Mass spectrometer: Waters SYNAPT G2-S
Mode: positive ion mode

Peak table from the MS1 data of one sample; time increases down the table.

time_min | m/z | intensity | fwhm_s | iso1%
8.38 | 125.109 | 2.4e2 | 56 | -
8.38 | 297.240 | 2.3e2 | 20 | -
8.38 | 149.084 | 1.5e2 | 28 | -
8.43 | 100.511 | 4.9e2 | 147 | -
8.43 | 309.180 | 4.6e2 | 24 | -
8.43 | 142.992 | 2.2e2 | 36 | -
8.51 | 385.178 | 1.8e3 | 24 | -
8.51 | 263.199 | 1.6e3 | 20 | -
8.51 | 161.097 | 3.1e2 | 16 | -
8.57 | 282.281 | 9.3e2 | 12 | -
8.57 | 429.237 | 3.7e2 | 39 | -
8.62 | 141.984 | 1.7e3 | 125 | -
8.62 | 124.965 | 1.4e3 | 116 | -
8.62 | 105.034 | 3.3e2 | 36 | -
8.70 | 395.240 | 1.2e3 | 21 | -
8.70 | 361.235 | 1.1e3 | 28 | -
8.76 | 548.353 | 1.3e3 | 20 | -
8.76 | 279.194 | 9.5e2 | 36 | -
8.76 | 508.387 | 8.1e2 | 13 | -
8.76 | 319.224 | 5.4e2 | 56 | -
8.76 | 133.087 | 4.8e2 | 20 | -
8.84 | 277.215 | 1.3e3 | 25 | -
8.84 | 165.992 | 5.3e2 | 145 | -
8.84 | 140.991 | 3.6e2 | 80 | -
8.84 | 101.966 | 2.9e2 | 44 | -
8.90 | 530.320 | 1.6e3 | 25 | -
8.90 | 585.341 | 1.2e3 | 17 | -
8.90 | 385.174 | 6.0e2 | 20 | -
8.90 | 126.961 | 6.0e2 | 120 | -
9.04 | 321.240 | 1.0e3 | 23 | -
9.04 | 343.224 | 6.8e2 | 12 | -
9.04 | 345.239 | 6.8e2 | 28 | -
9.10 | 347.199 | 1.8e3 | 15 | -
9.10 | 291.230 | 1.5e3 | 32 | -
9.10 | 133.064 | 1.2e3 | 152 | -
9.10 | 265.254 | 6.2e2 | 16 | -
9.17 | 550.432 | 1.9e3 | 20 | 53
9.17 | 368.426 | 1.6e3 | 17 | -
9.17 | 663.464 | 7.2e2 | 33 | -
9.23 | 315.231 | 1.9e3 | 17 | -
9.23 | 307.225 | 5.1e2 | 37 | -
9.23 | 136.088 | 2.4e2 | 23 | -
9.31 | 677.480 | 1.5e3 | 13 | -
9.31 | 305.245 | 1.3e3 | 25 | -
9.31 | 531.387 | 1.2e3 | 28 | 30
9.31 | 619.441 | 8.0e2 | 28 | -
9.31 | 489.321 | 6.3e2 | 25 | -
9.31 | 633.458 | 5.3e2 | 17 | -
9.31 | 431.280 | 4.5e2 | 25 | -
9.31 | 241.178 | 3.9e2 | 17 | -
9.37 | 622.470 | 7.5e2 | 25 | -
9.37 | 589.431 | 7.0e2 | 12 | -
9.37 | 195.124 | 4.3e2 | 35 | -
9.37 | 377.265 | 3.8e2 | 25 | -
9.37 | 503.331 | 3.7e2 | 32 | -
9.37 | 371.162 | 3.1e2 | 25 | -
9.45 | 355.246 | 1.1e3 | 15 | -
9.45 | 447.272 | 8.4e2 | 20 | -
9.45 | 239.090 | 8.2e2 | 219 | -
9.45 | 595.345 | 5.5e2 | 28 | -
9.45 | 429.260 | 4.5e2 | 37 | -
9.45 | 242.847 | 3.4e2 | 50 | -
9.45 | 305.157 | 2.5e2 | 32 | -
9.51 | 735.524 | 1.7e3 | 17 | -
9.51 | 536.166 | 1.5e3 | 17 | -
9.51 | 353.138 | 1.4e3 | 20 | -
9.51 | 373.235 | 1.3e3 | 17 | -
9.51 | 541.120 | 1.1e3 | 17 | -
9.51 | 575.413 | 1.0e3 | 33 | -
9.51 | 664.517 | 7.0e2 | 20 | -
9.51 | 647.433 | 6.0e2 | 24 | -
9.51 | 449.199 | 5.7e2 | 85 | -
9.51 | 691.505 | 5.6e2 | 33 | -
9.51 | 114.092 | 4.8e2 | 122 | -
9.51 | 338.343 | 4.5e2 | 53 | -
9.51 | 457.277 | 3.9e2 | 28 | -
9.51 | 280.097 | 3.3e2 | 65 | -
9.51 | 120.082 | 3.2e2 | 45 | -
9.51 | 181.073 | 2.9e2 | 60 | -
9.51 | 121.040 | 2.6e2 | 37 | -
9.51 | 355.131 | 2.5e2 | 32 | -
9.57 | 383.277 | 2.0e3 | 28 | -
9.57 | 427.305 | 1.7e3 | 15 | -
9.57 | 443.218 | 1.0e3 | 15 | -
9.57 | 398.242 | 7.2e2 | 48 | -
9.57 | 339.250 | 7.1e2 | 40 | -
9.57 | 329.227 | 5.4e2 | 24 | -
9.57 | 679.445 | 4.8e2 | 28 | -
9.57 | 399.251 | 4.4e2 | 57 | -
9.57 | 139.088 | 3.8e2 | 90 | -
9.57 | 185.889 | 3.6e2 | 49 | -
9.65 | 200.863 | 1.5e3 | 117 | -
9.65 | 282.280 | 1.4e3 | 40 | -
9.65 | 377.327 | 8.9e2 | 15 | -
9.65 | 353.208 | 7.0e2 | 28 | -
9.65 | 459.310 | 6.9e2 | 28 | -
9.65 | 227.126 | 4.5e2 | 57 | -
9.65 | 333.277 | 4.4e2 | 24 | -
9.65 | 153.067 | 3.9e2 | 52 | -
9.65 | 409.271 | 2.9e2 | 57 | -
9.65 | 579.260 | 2.8e2 | 45 | -
9.65 | 437.211 | 2.4e2 | 28 | -
9.65 | 725.303 | 2.2e2 | 33 | -
9.71 | 793.562 | 1.7e3 | 13 | -
9.71 | 609.360 | 1.1e3 | 20 | -
9.71 | 481.314 | 1.0e3 | 32 | -
9.71 | 401.150 | 5.7e2 | 32 | -
9.71 | 193.133 | 5.6e2 | 266 | -
9.71 | 357.204 | 5.4e2 | 17 | -
9.71 | 152.023 | 5.3e2 | 85 | -
9.71 | 104.072 | 5.2e2 | 118 | -
9.71 | 761.576 | 4.8e2 | 40 | -
9.71 | 353.210 | 4.6e2 | 70 | -
9.71 | 566.890 | 4.3e2 | 37 | -
9.71 | 376.217 | 4.2e2 | 102 | -
9.71 | 258.823 | 3.1e2 | 25 | -
9.71 | 745.594 | 2.6e2 | 37 | -
9.79 | 250.179 | 1.9e3 | 28 | -
9.79 | 282.222 | 1.5e3 | 97 | -
9.79 | 166.085 | 1.5e3 | 89 | -
9.79 | 705.516 | 7.6e2 | 21 | -
9.79 | 136.049 | 4.9e2 | 118 | -
9.79 | 302.079 | 4.8e2 | 155 | -
9.79 | 691.515 | 4.6e2 | 25 | -
9.79 | 307.188 | 4.1e2 | 40 | -
9.79 | 381.262 | 3.6e2 | 45 | -
9.79 | 313.161 | 3.3e2 | 33 | -
9.79 | 347.293 | 3.2e2 | 37 | -
9.79 | 279.155 | 3.1e2 | 40 | -
9.79 | 815.708 | 2.9e2 | 32 | -
9.79 | 352.812 | 2.7e2 | 77 | -
9.79 | 733.554 | 2.1e2 | 40 | -
9.85 | 343.131 | 1.5e3 | 37 | -
9.85 | 114.067 | 1.2e3 | 65 | -
9.85 | 336.837 | 5.5e2 | 150 | -
9.85 | 160.098 | 4.3e2 | 40 | -
9.85 | 317.138 | 3.4e2 | 28 | -
9.93 | 216.837 | 9.6e2 | 77 | -
9.93 | 252.877 | 8.5e2 | 100 | -
9.93 | 268.851 | 6.7e2 | 117 | -
9.93 | 153.103 | 3.3e2 | 82 | -
9.93 | 161.109 | 3.1e2 | 77 | -
9.93 | 255.058 | 3.1e2 | 41 | -
9.93 | 293.211 | 2.5e2 | 32 | -
9.98 | 327.101 | 1.8e3 | 24 | -
9.98 | 457.350 | 1.8e3 | 17 | -
9.98 | 301.076 | 1.6e3 | 263 | -
9.98 | 385.272 | 1.3e3 | 37 | -
9.98 | 509.345 | 9.4e2 | 20 | -
9.98 | 359.105 | 6.3e2 | 33 | -
9.98 | 447.101 | 5.0e2 | 17 | -
9.98 | 189.114 | 5.0e2 | 57 | -
9.98 | 151.098 | 4.6e2 | 73 | -
9.98 | 442.302 | 4.5e2 | 52 | -
9.98 | 293.173 | 4.4e2 | 242 | -
9.98 | 338.108 | 4.1e2 | 126 | -
9.98 | 287.148 | 3.3e2 | 44 | -
9.98 | 258.138 | 3.2e2 | 33 | -
10.04 | 236.168 | 9.5e2 | 255 | -
10.04 | 285.204 | 8.6e2 | 45 | -
10.04 | 382.317 | 6.9e2 | 125 | -
10.04 | 320.864 | 5.3e2 | 125 | -
10.04 | 650.848 | 5.2e2 | 57 | -
10.04 | 133.077 | 4.5e2 | 146 | -
10.04 | 347.131 | 3.6e2 | 50 | -
10.04 | 665.299 | 3.3e2 | 69 | -
10.12 | 466.320 | 1.0e3 | 33 | -
10.12 | 421.146 | 5.1e2 | 57 | -
10.12 | 226.160 | 5.0e2 | 97 | -
10.12 | 377.210 | 4.0e2 | 49 | -
10.12 | 308.209 | 3.6e2 | 37 | -
10.12 | 771.606 | 3.4e2 | 28 | -
10.12 | 249.184 | 3.0e2 | 25 | -
10.12 | 349.181 | 2.9e2 | 48 | -
10.18 | 361.147 | 1.6e3 | 230 | -
10.18 | 277.106 | 4.4e2 | 37 | -
10.18 | 411.309 | 3.7e2 | 37 | -
10.18 | 269.136 | 3.3e2 | 65 | -
10.18 | 249.146 | 2.4e2 | 53 | -
10.26 | 337.105 | 1.3e3 | 203 | -
10.26 | 385.235 | 1.1e3 | 21 | -
10.26 | 136.088 | 5.7e2 | 193 | -
10.26 | 136.022 | 5.3e2 | 90 | -
10.26 | 251.126 | 5.1e2 | 93 | -
10.26 | 621.272 | 4.8e2 | 113 | -
10.26 | 445.167 | 3.9e2 | 68 | -
10.26 | 612.183 | 3.1e2 | 105 | -
10.26 | 272.194 | 2.7e2 | 32 | -
10.32 | 427.339 | 1.8e3 | 25 | -
10.32 | 245.100 | 1.2e3 | 226 | -
10.32 | 326.379 | 1.1e3 | 125 | -
10.32 | 471.364 | 9.9e2 | 17 | -
10.32 | 224.030 | 6.8e2 | 235 | -
10.32 | 318.124 | 4.8e2 | 226 | -
10.32 | 369.298 | 4.8e2 | 48 | -
10.32 | 178.123 | 4.4e2 | 62 | -
10.32 | 530.843 | 4.1e2 | 25 | -
10.32 | 556.859 | 4.0e2 | 44 | -
10.32 | 357.240 | 3.0e2 | 64 | -
10.40 | 691.505 | 4.3e2 | 28 | -
10.40 | 803.645 | 3.9e2 | 73 | -
10.40 | 504.846 | 3.4e2 | 37 | -
10.40 | 375.249 | 3.0e2 | 44 | -
10.40 | 624.848 | 2.6e2 | 28 | -
10.46 | 332.331 | 1.3e3 | 118 | -
10.46 | 593.344 | 5.7e2 | 28 | -
10.46 | 137.072 | 5.1e2 | 206 | -
10.46 | 343.171 | 4.0e2 | 48 | -
10.46 | 286.953 | 3.5e2 | 45 | -
10.46 | 134.097 | 3.4e2 | 52 | -
10.46 | 838.836 | 3.4e2 | 28 | -
10.46 | 350.270 | 3.2e2 | 48 | -
10.46 | 269.210 | 2.7e2 | 37 | -
10.51 | 231.121 | 6.0e2 | 174 | -
10.51 | 373.220 | 5.3e2 | 238 | -
10.51 | 305.156 | 5.1e2 | 53 | -
10.51 | 150.091 | 3.5e2 | 45 | -
10.51 | 380.899 | 2.8e2 | 33 | -
10.59 | 199.181 | 1.4e3 | 231 | -
10.59 | 148.113 | 1.1e3 | 239 | -
10.59 | 705.505 | 1.1e3 | 24 | -
10.59 | 258.280 | 7.2e2 | 85 | -
10.59 | 734.815 | 6.3e2 | 36 | -
10.59 | 509.324 | 5.4e2 | 53 | -
10.59 | 702.867 | 4.8e2 | 85 | -
10.59 | 181.096 | 3.9e2 | 190 | -
10.59 | 472.812 | 3.8e2 | 97 | -
10.59 | 817.671 | 3.3e2 | 65 | -
10.59 | 120.082 | 3.2e2 | 48 | -
10.59 | 312.363 | 2.9e2 | 76 | -
10.59 | 174.102 | 2.7e2 | 60 | -
10.65 | 149.024 | 1.0e3 | 28 | -
10.65 | 350.254 | 6.1e2 | 122 | -
10.65 | 427.211 | 5.9e2 | 32 | -
10.65 | 220.112 | 5.8e2 | 109 | -
10.65 | 495.305 | 4.6e2 | 53 | -
10.65 | 353.081 | 4.4e2 | 28 | -
10.65 | 190.913 | 4.4e2 | 154 | -
10.65 | 533.218 | 4.3e2 | 45 | -
10.65 | 684.202 | 4.0e2 | 77 | -
10.65 | 399.247 | 3.8e2 | 65 | -
10.65 | 100.076 | 2.2e2 | 20 | -
10.73 | 409.272 | 2.0e3 | 33 | -
10.73 | 405.173 | 8.7e2 | 238 | -
10.73 | 719.525 | 8.1e2 | 36 | -
10.73 | 397.328 | 5.7e2 | 20 | -
10.73 | 608.787 | 5.2e2 | 48 | -
10.73 | 489.194 | 4.6e2 | 233 | -
10.73 | 240.003 | 4.0e2 | 68 | -
10.73 | 221.162 | 3.6e2 | 43 | -
10.73 | 190.098 | 3.4e2 | 20 | -
10.73 | 203.130 | 3.3e2 | 48 | -
10.73 | 377.178 | 3.0e2 | 100 | -
10.73 | 775.611 | 2.9e2 | 28 | -
10.73 | 740.755 | 2.8e2 | 41 | -
10.73 | 832.682 | 2.7e2 | 57 | -
10.73 | 166.110 | 2.6e2 | 28 | -
10.79 | 171.150 | 1.8e3 | 255 | -
10.79 | 229.105 | 5.1e2 | 105 | -
10.79 | 280.099 | 4.9e2 | 45 | -
10.79 | 577.246 | 4.8e2 | 121 | -
10.79 | 134.072 | 3.6e2 | 170 | -
10.79 | 257.100 | 3.3e2 | 36 | -
10.87 | 719.510 | 5.0e2 | 48 | -
10.87 | 561.364 | 3.9e2 | 36 | -
10.87 | 153.114 | 3.8e2 | 60 | -
10.87 | 421.236 | 3.8e2 | 52 | -
10.87 | 189.112 | 3.7e2 | 36 | -
10.87 | 163.124 | 3.2e2 | 25 | -
10.87 | 138.092 | 3.2e2 | 53 | -
10.87 | 155.155 | 3.0e2 | 48 | -
10.87 | 299.184 | 2.9e2 | 36 | -
10.87 | 456.837 | 2.9e2 | 25 | -
10.87 | 361.246 | 2.7e2 | 20 | -
10.93 | 289.125 | 7.4e2 | 230 | -
10.93 | 846.698 | 6.6e2 | 40 | -
10.93 | 303.105 | 5.1e2 | 166 | -
10.93 | 389.248 | 3.9e2 | 23 | -
10.93 | 280.096 | 3.5e2 | 40 | -
10.93 | 152.083 | 3.3e2 | 28 | -
10.93 | 235.131 | 2.5e2 | 53 | -
10.93 | 444.245 | 2.4e2 | 23 | -
10.99 | 705.133 | 3.5e2 | 89 | -
10.99 | 329.193 | 3.5e2 | 162 | -
10.99 | 274.098 | 3.2e2 | 32 | -
10.99 | 255.117 | 3.1e2 | 40 | -
10.99 | 232.169 | 3.1e2 | 36 | -
11.06 | 780.150 | 1.2e3 | 32 | 76
11.06 | 329.231 | 6.2e2 | 121 | -
11.06 | 845.684 | 5.1e2 | 40 | -
11.06 | 776.795 | 4.8e2 | 56 | -
11.06 | 829.725 | 4.1e2 | 48 | -
11.06 | 351.254 | 3.1e2 | 32 | -
11.06 | 273.129 | 2.5e2 | 17 | -
11.06 | 327.229 | 2.5e2 | 48 | -
11.06 | 221.116 | 2.3e2 | 36 | -
11.12 | 779.149 | 1.4e3 | 35 | -
11.12 | 271.188 | 1.1e3 | 247 | -
11.12 | 187.095 | 7.3e2 | 96 | -
11.12 | 758.225 | 6.9e2 | 40 | -
11.12 | 174.082 | 6.4e2 | 262 | -
11.12 | 421.324 | 5.9e2 | 20 | -
11.12 | 770.852 | 4.6e2 | 85 | -
11.12 | 362.152 | 4.1e2 | 35 | -
11.12 | 284.332 | 3.6e2 | 36 | -
11.12 | 329.158 | 3.5e2 | 145 | -
11.12 | 808.741 | 3.4e2 | 48 | -
11.12 | 227.954 | 2.9e2 | 45 | -
11.12 | 745.593 | 2.8e2 | 60 | -
11.12 | 130.160 | 2.3e2 | 28 | -
11.20 | 135.004 | 7.8e2 | 190 | -
11.20 | 176.119 | 6.2e2 | 145 | -
11.20 | 759.222 | 6.2e2 | 40 | -
11.20 | 691.492 | 5.9e2 | 36 | -
11.20 | 313.235 | 5.8e2 | 219 | -
11.20 | 733.548 | 5.0e2 | 21 | -
11.20 | 844.789 | 3.3e2 | 45 | -
11.20 | 191.129 | 3.3e2 | 88 | -
11.20 | 231.253 | 2.8e2 | 41 | -
11.20 | 556.776 | 2.3e2 | 48 | -
11.20 | 151.098 | 2.1e2 | 33 | -
11.26 | 718.837 | 1.1e3 | 81 | -
11.26 | 817.658 | 4.3e2 | 125 | -
11.26 | 258.139 | 3.4e2 | 118 | -
11.26 | 139.916 | 3.4e2 | 32 | -
11.26 | 184.111 | 2.7e2 | 43 | -
11.26 | 707.134 | 2.5e2 | 61 | -
11.34 | 368.873 | 9.0e2 | 41 | -
11.34 | 402.357 | 6.1e2 | 150 | -
11.34 | 781.155 | 5.5e2 | 33 | -
11.34 | 421.147 | 5.2e2 | 161 | -
11.34 | 845.700 | 4.9e2 | 146 | -
11.34 | 343.173 | 4.4e2 | 161 | -
11.34 | 377.212 | 4.4e2 | 65 | -
11.34 | 438.856 | 3.7e2 | 105 | -
11.34 | 179.118 | 3.4e2 | 65 | -
11.34 | 121.041 | 3.2e2 | 45 | -
11.34 | 249.148 | 3.0e2 | 40 | -
11.34 | 192.115 | 2.9e2 | 52 | -
11.40 | 611.423 | 1.9e3 | 16 | -
11.40 | 110.072 | 8.1e2 | 213 | -
11.40 | 598.835 | 7.4e2 | 45 | -
11.40 | 634.876 | 6.2e2 | 130 | -
11.40 | 130.066 | 5.9e2 | 137 | -
11.40 | 139.099 | 5.5e2 | 230 | -
11.40 | 313.162 | 5.4e2 | 69 | -
11.40 | 488.873 | 5.3e2 | 126 | -
11.40 | 771.607 | 5.2e2 | 56 | -
11.40 | 471.292 | 5.0e2 | 20 | -
11.40 | 259.153 | 4.9e2 | 118 | -
11.40 | 221.164 | 4.2e2 | 93 | -
11.40 | 312.259 | 3.5e2 | 121 | -
11.40 | 271.115 | 3.3e2 | 56 | -
11.40 | 289.070 | 3.2e2 | 32 | -
11.46 | 469.386 | 8.8e2 | 20 | -
11.46 | 109.077 | 8.4e2 | 239 | -
11.46 | 702.856 | 6.6e2 | 36 | -
11.46 | 691.511 | 6.5e2 | 20 | -
11.46 | 656.793 | 5.3e2 | 108 | -
11.46 | 157.085 | 5.1e2 | 108 | -
11.46 | 514.881 | 4.5e2 | 40 | -
11.46 | 844.774 | 4.4e2 | 45 | -
11.46 | 189.052 | 4.2e2 | 98 | -
11.46 | 259.094 | 3.9e2 | 81 | -
11.46 | 435.168 | 3.7e2 | 190 | -
11.46 | 803.656 | 3.6e2 | 28 | -
11.46 | 359.203 | 3.6e2 | 154 | -
11.46 | 204.125 | 3.3e2 | 56 | -
11.46 | 813.596 | 2.5e2 | 33 | -
11.46 | 698.776 | 2.3e2 | 20 | -
11.54 | 493.350 | 1.6e3 | 28 | -
11.54 | 243.121 | 1.3e3 | 153 | -
11.54 | 367.151 | 9.5e2 | 28 | -
11.54 | 733.536 | 5.4e2 | 43 | -
11.54 | 455.313 | 5.1e2 | 20 | -
11.54 | 270.978 | 4.6e2 | 193 | -
11.54 | 465.174 | 4.5e2 | 141 | -
11.54 | 708.808 | 4.4e2 | 133 | -
11.54 | 153.103 | 3.8e2 | 53 | -
11.54 | 120.081 | 3.0e2 | 25 | -
11.54 | 422.883 | 2.3e2 | 33 | -
11.59 | 802.803 | 5.9e2 | 69 | -
11.59 | 165.103 | 4.1e2 | 73 | -
11.59 | 190.135 | 3.5e2 | 65 | -
11.59 | 252.121 | 3.3e2 | 36 | -
11.59 | 329.209 | 2.8e2 | 72 | -
11.59 | 801.693 | 2.6e2 | 53 | -
11.59 | 263.162 | 2.5e2 | 32 | -
11.67 | 257.136 | 1.6e3 | 222 | -
11.67 | 677.442 | 1.5e3 | 20 | -
11.67 | 650.849 | 9.8e2 | 68 | -
11.67 | 331.210 | 9.5e2 | 190 | -
11.67 | 734.808 | 7.2e2 | 101 | -
11.67 | 787.584 | 6.9e2 | 52 | 62
11.67 | 226.160 | 6.3e2 | 161 | -
11.67 | 317.138 | 4.6e2 | 116 | -
11.67 | 353.210 | 4.5e2 | 89 | -
11.67 | 227.128 | 4.3e2 | 81 | -
11.67 | 818.669 | 3.7e2 | 56 | -
11.67 | 789.632 | 3.2e2 | 45 | -
